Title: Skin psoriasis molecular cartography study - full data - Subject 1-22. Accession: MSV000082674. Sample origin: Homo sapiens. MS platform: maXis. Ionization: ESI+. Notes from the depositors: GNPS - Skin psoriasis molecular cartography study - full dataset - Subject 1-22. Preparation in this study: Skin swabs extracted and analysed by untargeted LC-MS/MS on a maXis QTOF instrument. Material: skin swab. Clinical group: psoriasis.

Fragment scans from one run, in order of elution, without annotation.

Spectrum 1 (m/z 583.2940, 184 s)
583.2929	100
525.2842	24
289.1484	7
173.1311	6
249.0935	6
305.0930	6
490.1823	6
373.1905	6
267.1287	6
301.1225	5

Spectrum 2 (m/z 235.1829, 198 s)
235.1813	100
86.0970	27
109.0982	4
233.1579	4

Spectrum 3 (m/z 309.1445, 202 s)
291.1329	100
309.1479	71
292.1358	10
273.1227	8
225.1703	5

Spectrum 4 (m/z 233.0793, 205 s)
233.0794	100
217.1154	6
97.0655	4
86.0982	4
229.9981	4
210.9460	3

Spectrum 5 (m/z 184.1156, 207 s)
184.1163	100
161.0995	31
156.1354	26
162.0989	25
179.1091	23
159.9675	23
151.0682	19
163.1237	18
125.0283	14
119.0522	13

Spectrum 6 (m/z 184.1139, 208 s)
184.1136	100
161.0995	100
163.1161	56
156.1405	51
159.9695	39
79.0205	29
174.9760	22
143.0906	18
179.1071	18
142.9612	18

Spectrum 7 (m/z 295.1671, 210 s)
295.1687	100
277.1524	54
181.0393	7
258.1515	7
279.1307	7
251.1063	7
107.0478	7
167.1064	7
278.1543	6
223.0973	5

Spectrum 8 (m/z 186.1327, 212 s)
163.1142	100
186.1314	59
145.1040	38
181.1236	20
146.9677	14
181.9448	12
161.9675	6

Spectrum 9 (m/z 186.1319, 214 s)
186.1300	100
163.1179	81
181.1264	26
145.1056	25
145.9334	14
117.9812	13
93.0691	13
182.1320	13
95.0897	12
181.0191	12

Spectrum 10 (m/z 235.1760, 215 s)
86.0982	100
125.0373	22
212.0181	18

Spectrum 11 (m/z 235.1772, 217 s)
235.1810	100
86.0946	14
231.0013	4
87.1011	4
125.0393	2
99.9856	2
217.1044	2

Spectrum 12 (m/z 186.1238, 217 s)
163.1151	100
145.1053	22
181.1224	20
127.0901	12
163.9432	9
164.1193	8
95.0212	7
129.0922	7
169.0823	6
103.0596	6

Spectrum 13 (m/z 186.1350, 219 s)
163.1130	100
186.1315	87
182.1259	20
181.1357	14
167.1036	10
164.1118	8
151.1103	7
128.0984	7
99.8606	6

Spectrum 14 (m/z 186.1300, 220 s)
163.1148	100
186.1300	60
181.1232	17
164.1181	17
127.0944	15
122.0653	12
97.0231	10
76.0251	10
169.1189	10
93.0347	8

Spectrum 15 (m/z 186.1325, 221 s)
163.1146	100
186.1314	31
164.1171	13
127.0931	11
114.9727	8
181.1233	7
145.1059	7
177.0202	6
118.0349	6
121.0657	6

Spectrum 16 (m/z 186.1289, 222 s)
163.1154	100
186.1290	93
181.1296	49
127.0934	24
182.1248	21
169.0857	15
89.0431	12

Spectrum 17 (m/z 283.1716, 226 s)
107.0514	100
189.1245	47
190.1343	40
247.0961	33
176.0803	27
267.0331	24
180.0086	21
264.1533	16
183.1018	15

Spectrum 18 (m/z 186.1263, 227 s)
163.1147	100
181.1271	36
145.1014	18
95.0443	10
99.0660	10
182.1284	9
127.0916	7
117.0689	7
164.1085	5

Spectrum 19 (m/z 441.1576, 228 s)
385.1953	100
147.0610	92
259.1539	90
406.2378	90
303.1959	77
198.1421	71
371.1506	69
439.2856	68
423.2005	65
297.1100	63

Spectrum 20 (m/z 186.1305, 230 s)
163.1150	100
186.1326	63
181.1270	44
164.1136	10
182.1250	7
127.0948	7
158.1457	7
146.1035	5
102.0421	4
144.0883	3

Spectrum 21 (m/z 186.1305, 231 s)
163.1139	100
186.1292	58
181.1266	38
145.1044	22
135.0853	8
146.1027	8
105.9336	8
168.1445	7
107.0355	7
127.0969	6

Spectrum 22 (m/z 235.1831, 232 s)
235.1820	100
86.0958	12
198.9262	4
230.9912	1

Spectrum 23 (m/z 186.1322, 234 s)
163.1139	100
186.1309	50
181.1255	31
164.1186	18
145.1053	15
127.0911	10
182.1296	7
152.1102	6
177.0196	5
161.0957	5

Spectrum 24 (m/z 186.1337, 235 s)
163.1149	100
186.1308	72
181.1235	37
145.1031	15
125.0990	7
181.9507	6
129.0687	6
122.0758	5
127.0978	4

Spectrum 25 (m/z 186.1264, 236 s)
163.1142	100
181.1261	42
145.1055	17
164.1158	10
120.9786	6
99.0441	5
161.9747	5
167.1107	4

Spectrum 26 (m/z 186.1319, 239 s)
186.1308	100
163.1152	76
181.1258	47
145.1050	17
182.1311	12
127.0946	8
164.1161	7
113.1363	7
98.0660	5
95.0138	5

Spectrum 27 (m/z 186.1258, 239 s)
163.1133	100
181.1286	20
127.0975	11
164.1150	6
84.9635	6
146.1048	5
133.9726	5
179.9789	4
83.0844	4
145.1110	4

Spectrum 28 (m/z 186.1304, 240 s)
163.1164	100
186.1313	68
181.1256	35
164.1189	14
127.0936	10
165.1152	4
117.0714	4
128.1045	4
79.0211	3
112.0897	3

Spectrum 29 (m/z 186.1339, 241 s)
186.1308	100
163.1149	96
181.1268	37
145.1041	22
164.1140	12
127.0919	11
182.1246	9
84.9608	8
181.9540	8
143.0829	7

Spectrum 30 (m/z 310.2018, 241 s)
310.2040	100
128.1060	13
109.0299	7
207.1423	5
100.0733	4
231.1811	3
253.2266	3
205.1234	3
291.1919	3
211.0659	3

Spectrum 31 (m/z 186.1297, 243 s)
163.1161	100
186.1307	79
145.1064	25
181.1270	21
164.1116	15
127.0953	7
93.0392	5
165.1103	4
121.0636	4
75.0230	3

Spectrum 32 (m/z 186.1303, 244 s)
163.1148	100
186.1306	54
181.1255	42
145.1047	9
182.1244	7
162.0066	7
164.1182	6
128.0943	5
153.0941	4
147.0816	4

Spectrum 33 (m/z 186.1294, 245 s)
163.1152	100
186.1312	72
181.1269	28
145.1043	17
164.1147	9
107.0599	5
163.9751	5
76.0288	4
146.1040	4
95.0125	3

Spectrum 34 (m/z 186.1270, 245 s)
163.1146	100
186.1305	93
181.1270	41
127.0924	16
121.0714	11
79.0225	10
89.0417	6
177.0200	5
181.0781	5
99.0614	4

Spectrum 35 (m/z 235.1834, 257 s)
235.1811	100
86.0971	16
165.8979	4
104.0435	3
194.9915	3

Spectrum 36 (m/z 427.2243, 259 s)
395.2784	100
303.1473	78
181.0986	77
293.1035	76
409.2726	59
368.0771	58
205.1183	46
425.2551	41
259.0895	36

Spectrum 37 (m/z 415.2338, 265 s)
415.2371	100
167.1022	29
171.0974	28
395.2967	28
227.1316	23
166.1325	22
226.1708	22
361.1652	21
375.0498	20
149.0536	20

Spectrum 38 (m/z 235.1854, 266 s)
86.0957	100
87.0996	38
176.0325	33
125.0304	27
229.9947	25

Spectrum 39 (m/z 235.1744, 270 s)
86.0965	100
87.0993	24
99.9922	19
125.0424	17
209.0491	16
216.9650	16
217.0896	13
97.0607	5

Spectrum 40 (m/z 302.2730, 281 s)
266.2478	100
302.2724	31
284.2563	21
183.1741	18
236.2369	17
267.2493	12
248.2364	9
234.2249	8
95.0877	7
286.2740	7

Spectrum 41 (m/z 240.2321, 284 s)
240.2360	100
193.1219	5
231.9850	2

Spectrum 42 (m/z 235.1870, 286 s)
86.0959	100
213.0123	27
186.7774	16
228.9385	15
217.1046	14
143.0433	11
229.9942	10

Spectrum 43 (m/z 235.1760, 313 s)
86.0965	100
217.1013	23
136.0853	19
195.9872	15
212.9914	14

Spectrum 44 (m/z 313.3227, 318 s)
313.3255	100
268.2663	43
277.0990	13
109.1039	11
295.1827	11
189.1163	10
267.1344	9
167.1031	8
199.1552	8
295.2203	8

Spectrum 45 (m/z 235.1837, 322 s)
235.1799	100
86.0959	16
87.0976	8
217.0372	6
85.0989	4
219.0983	4
125.0355	3
143.0311	3
195.1001	3

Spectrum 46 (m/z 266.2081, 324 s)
266.2085	100

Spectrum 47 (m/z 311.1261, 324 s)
142.9471	100
151.1152	77
240.8792	64
275.2101	63
309.3092	61
251.8775	55
100.1065	48
268.2627	46
291.1843	16

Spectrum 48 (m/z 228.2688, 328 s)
228.2702	100
175.1104	7

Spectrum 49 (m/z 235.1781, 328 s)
235.1817	100
86.0962	20
125.0320	6
177.9455	6
192.0906	4
210.9500	3

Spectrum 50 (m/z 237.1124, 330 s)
119.0507	100
86.0968	20
178.0625	12
191.1610	10
194.9825	10
175.0042	5
214.9890	4

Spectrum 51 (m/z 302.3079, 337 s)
302.3051	100
284.2960	81
226.2246	15
194.0357	11
242.9597	9
203.1459	8
254.3011	7
254.2728	7
255.2926	6
285.3007	4

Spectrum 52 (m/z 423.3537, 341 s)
320.2935	100
423.3577	28
321.3039	26
99.0456	9
405.2673	7
193.0649	7
333.2373	7
304.9785	6
362.2180	6
375.3582	5

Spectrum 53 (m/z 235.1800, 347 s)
235.1806	100
86.0968	18

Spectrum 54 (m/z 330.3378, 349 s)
330.3394	100
148.0877	15
289.1915	9
312.3225	8
271.1072	6
328.1946	5
312.3862	4
165.1598	2

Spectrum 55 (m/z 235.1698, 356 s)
86.0943	100
125.0347	18
218.1200	16
180.1064	9

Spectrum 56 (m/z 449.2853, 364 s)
449.2812	100
437.1908	22
249.2211	17
411.2346	14
383.1549	14
234.8766	13
447.2608	13
337.1628	13
419.1797	10
365.1377	10

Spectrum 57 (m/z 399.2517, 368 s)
399.2466	100
299.1672	59
199.0690	53
283.2609	31
253.0503	30
124.0866	27
373.9993	26
200.0759	26
339.1498	25
397.1202	25

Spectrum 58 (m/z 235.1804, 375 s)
235.1827	100
86.0958	19
87.0992	10
232.9989	4

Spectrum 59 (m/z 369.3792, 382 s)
369.3826	100
324.3255	50
325.3297	8

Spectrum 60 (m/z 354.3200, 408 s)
331.3046	100
332.3018	46
313.2861	20
176.1335	16
263.2237	15
313.1765	14
115.0880	14
115.0589	13
99.0619	11
245.2249	11

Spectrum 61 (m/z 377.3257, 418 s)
195.1255	100
177.1169	30
157.0856	14
187.0741	14
231.0896	12
319.2995	12
285.0916	11
343.1824	11
278.1785	9
375.2394	7

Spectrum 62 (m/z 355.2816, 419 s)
355.2800	100
331.3033	16
313.2947	9
332.3031	6
97.1075	3
350.2957	3
117.0747	3
333.3021	3
194.1369	2
98.1024	2

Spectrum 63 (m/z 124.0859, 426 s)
124.0872	100
124.0318	15
124.5412	3

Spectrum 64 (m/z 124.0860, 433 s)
124.0872	100
124.0395	18

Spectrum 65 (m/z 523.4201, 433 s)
523.4153	100
177.1069	43
285.2779	36
133.0815	25
521.3821	24
327.1997	23
135.0849	20
89.0597	19
521.4222	17
90.0682	17

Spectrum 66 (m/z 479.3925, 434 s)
177.1128	100
133.0876	94
283.1738	51
284.1771	45
313.2735	35
259.1446	31
330.3097	27
195.1245	26
469.3489	26
89.0641	25

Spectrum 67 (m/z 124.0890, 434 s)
124.0858	100
106.0652	14

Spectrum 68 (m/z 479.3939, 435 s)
479.3875	100
177.1125	82
283.1753	79
285.2886	22
268.2080	20
133.0772	19
195.1267	18
229.1932	18
177.0897	17
444.2539	17

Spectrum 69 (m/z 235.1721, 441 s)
86.0975	100
213.0000	27
195.1404	25
137.0893	22

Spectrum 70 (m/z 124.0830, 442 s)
124.0863	100
121.8927	3

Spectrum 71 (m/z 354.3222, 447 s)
331.3024	100
354.3207	84
332.3034	32
349.3180	17
313.2931	11
77.0040	11
117.0728	11
99.0642	9
333.3024	7
113.0809	7

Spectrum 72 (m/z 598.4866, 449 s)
598.4789	100
133.0880	36
581.4658	36
137.1323	20
177.1109	20
127.1092	17
211.0941	16
327.2193	15
124.0871	14
371.2232	14

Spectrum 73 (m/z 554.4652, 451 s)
554.4684	100
537.4384	81
133.0860	39
538.4455	27
177.1134	15
283.1823	12
237.1658	10
89.0570	9
127.1519	9
266.9987	7

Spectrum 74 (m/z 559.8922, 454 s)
559.8922	100
133.0876	93
177.1110	55
551.3804	42
221.1381	39
89.0595	26
313.3130	22
166.0919	19
283.1770	18
357.3427	13

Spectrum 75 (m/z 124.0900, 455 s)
124.0879	100
115.9632	3

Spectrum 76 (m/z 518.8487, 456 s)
133.0875	100
518.8478	81
177.1115	48
89.0625	35
221.1384	31
507.8631	22
516.3969	22
113.1324	17
265.1685	17
178.1160	16

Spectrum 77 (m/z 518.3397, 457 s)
518.3463	100
133.0871	31
507.3552	21
89.0592	20
177.1121	16
377.2104	11
134.0897	11
515.8646	11
515.3938	10
254.1389	9

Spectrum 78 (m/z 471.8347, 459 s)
177.1106	100
133.0870	84
461.3501	55
89.0603	49
309.1920	42
437.2445	42
254.1407	40
289.1600	39
175.0975	37
307.6817	37

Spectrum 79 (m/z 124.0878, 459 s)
124.0867	100
123.0871	11
124.0371	10

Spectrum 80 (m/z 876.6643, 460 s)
876.6691	100
177.1147	12
327.1903	12
221.1334	11
859.6398	9
117.0936	9
133.0839	8
718.3942	7
368.1731	7
203.1090	7

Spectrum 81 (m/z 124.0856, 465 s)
124.0869	100
124.0365	12
123.0924	10
123.2454	2

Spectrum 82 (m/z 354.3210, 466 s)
331.3038	100
354.3202	100
313.2906	26
332.3033	14
101.0420	11
349.3123	11
117.0748	9
314.2929	9
143.0896	9
96.0218	8

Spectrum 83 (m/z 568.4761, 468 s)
551.4541	100
552.4445	24
357.3354	19
237.1026	18
282.2788	17
179.1489	16
265.1656	16
163.1480	15
115.1396	14
89.0615	14

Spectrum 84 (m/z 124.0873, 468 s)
124.0874	100
124.0348	39
123.0931	10

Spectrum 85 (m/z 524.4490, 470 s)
507.4308	100
177.1107	38
89.0598	35
508.4160	33
134.0877	23
491.3645	23
357.3380	22
195.1216	22
382.3239	21
186.0538	21

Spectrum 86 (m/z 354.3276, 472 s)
331.3019	100
332.3132	30
349.3134	16
99.0627	16
313.2903	13
132.0860	10
131.0937	9
243.2171	9
331.2457	9
153.0944	9

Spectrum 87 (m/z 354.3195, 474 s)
354.3189	100
331.3027	76
332.3043	17
349.3092	15
313.3045	10
131.0907	8
77.0044	7
99.0632	4
120.0478	3
143.0875	3

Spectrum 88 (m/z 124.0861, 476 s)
124.0875	100
84.0495	5

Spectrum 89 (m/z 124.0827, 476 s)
119.4157	100

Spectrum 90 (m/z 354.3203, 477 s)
354.3164	100
331.3026	92
314.2970	16
313.2947	15
131.0882	14
332.3046	14
117.0716	10
85.0523	9
349.3094	7
191.1494	6

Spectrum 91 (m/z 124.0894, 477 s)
124.0880	100
124.0368	10
123.0958	5
124.0062	2

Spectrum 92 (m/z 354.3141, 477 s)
354.3180	100
331.3013	74
313.2932	44
332.3037	30
349.3136	28
113.0818	13
173.1299	12
99.0624	11
333.3045	10
135.0866	10

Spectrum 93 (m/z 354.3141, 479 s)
331.3026	100
332.3114	22
349.3166	13
313.2940	9
149.1026	8
118.0769	6
117.0769	6
101.0414	5
126.0323	5
350.3085	5

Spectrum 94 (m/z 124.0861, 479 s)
124.0886	100
107.0604	4

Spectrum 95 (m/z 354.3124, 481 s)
331.3011	100
313.2947	31
332.3015	19
349.3288	14
333.3092	13
131.0792	10
93.0349	8
113.0817	7
188.1454	7
167.1235	6

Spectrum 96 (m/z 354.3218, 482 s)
331.3018	100
332.3069	53
313.2871	32
131.0887	19
333.3052	14
85.0471	13
99.0638	11
113.0752	11
97.1064	11
169.1436	10

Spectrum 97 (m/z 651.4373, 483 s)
649.4241	100
648.9092	68
235.1005	57
101.0575	53
413.2073	47
179.1122	45
377.2189	44
411.2448	44
191.1055	42
221.1415	41

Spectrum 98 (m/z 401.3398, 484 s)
175.1148	100
383.3285	72
399.2556	65
253.2036	50
229.1715	40
189.0298	39
187.1495	35
95.0917	34
145.1026	33
276.2455	33

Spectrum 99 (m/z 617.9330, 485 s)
177.1119	100
617.9370	59
540.0097	33
133.0907	32
419.2141	32
413.9771	28
221.1323	24
219.1222	24
385.3701	23
421.2484	22

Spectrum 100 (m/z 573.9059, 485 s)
573.9076	100
177.1137	75
133.0862	73
565.8989	45
89.0598	43
221.1373	32
377.2122	30
565.3930	25
283.1745	22
341.3465	20

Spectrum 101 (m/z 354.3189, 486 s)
331.3031	100
354.3182	82
313.2931	24
332.3101	23
117.0778	13
349.3152	10
314.2907	9
329.2991	9
129.0750	8
245.2229	8

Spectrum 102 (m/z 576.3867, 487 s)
576.3854	100
133.0859	26
569.3082	11
333.1919	11
573.9079	10
177.1089	8
375.2018	8
574.4395	7
166.0900	7
565.4025	7

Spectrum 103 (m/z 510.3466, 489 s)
510.3457	100
133.0881	62
177.1124	36
169.1915	17
481.2620	14
437.2374	12
351.2028	12
373.2221	11
377.2195	11
189.1174	11

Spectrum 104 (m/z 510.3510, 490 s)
510.3466	100
133.0854	36
177.1117	26
508.3767	24
427.2975	23
89.0629	21
373.2213	20
166.0923	19
481.2668	18
155.1858	16

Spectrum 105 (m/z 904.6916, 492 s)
904.6912	100
117.0953	21
133.0868	19
177.1101	15
265.1696	11
233.1731	9
175.1326	7
221.1363	7
141.1661	7
385.3637	6

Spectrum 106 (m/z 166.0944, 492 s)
166.0979	100
124.0884	30
125.0906	13
125.0781	9
149.0728	7
120.0808	5

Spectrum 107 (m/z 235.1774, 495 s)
86.0979	100

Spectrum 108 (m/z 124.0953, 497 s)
124.0866	100
124.0381	13
123.0959	11
123.1892	3

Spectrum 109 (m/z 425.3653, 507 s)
324.3229	100
225.1122	68
423.3294	68
423.2859	67
325.3194	62
307.2454	54
311.0944	54
222.9197	52
403.3438	47
267.1068	40

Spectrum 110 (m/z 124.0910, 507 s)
124.0875	100
83.0660	3

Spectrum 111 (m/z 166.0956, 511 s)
166.0971	100
124.0877	18
120.0823	3
84.0405	2
85.0497	2
125.0704	1

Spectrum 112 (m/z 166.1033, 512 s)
124.0859	100
125.0834	18
125.0701	15
149.0948	15
148.0928	9

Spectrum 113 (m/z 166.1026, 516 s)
124.0881	100
125.0936	42
151.0082	12
149.0894	10
80.9395	10
125.0686	10

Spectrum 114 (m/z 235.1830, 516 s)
235.1829	100
86.0965	18
201.0716	3
176.0762	2
219.1553	2

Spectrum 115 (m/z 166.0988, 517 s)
166.0973	100
124.0889	23
148.0903	10
149.0673	6
150.0748	6
123.8473	4
125.0726	2

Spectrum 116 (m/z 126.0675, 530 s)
126.0661	100
85.0374	6

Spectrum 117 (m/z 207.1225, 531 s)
165.1156	100
166.1007	64
161.0792	49
125.0732	30
162.0288	30
151.0455	30
148.9812	26
189.0870	26

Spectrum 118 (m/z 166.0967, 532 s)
166.0955	100
124.0865	22
149.0624	4
120.0785	3
125.0677	3
150.0684	2
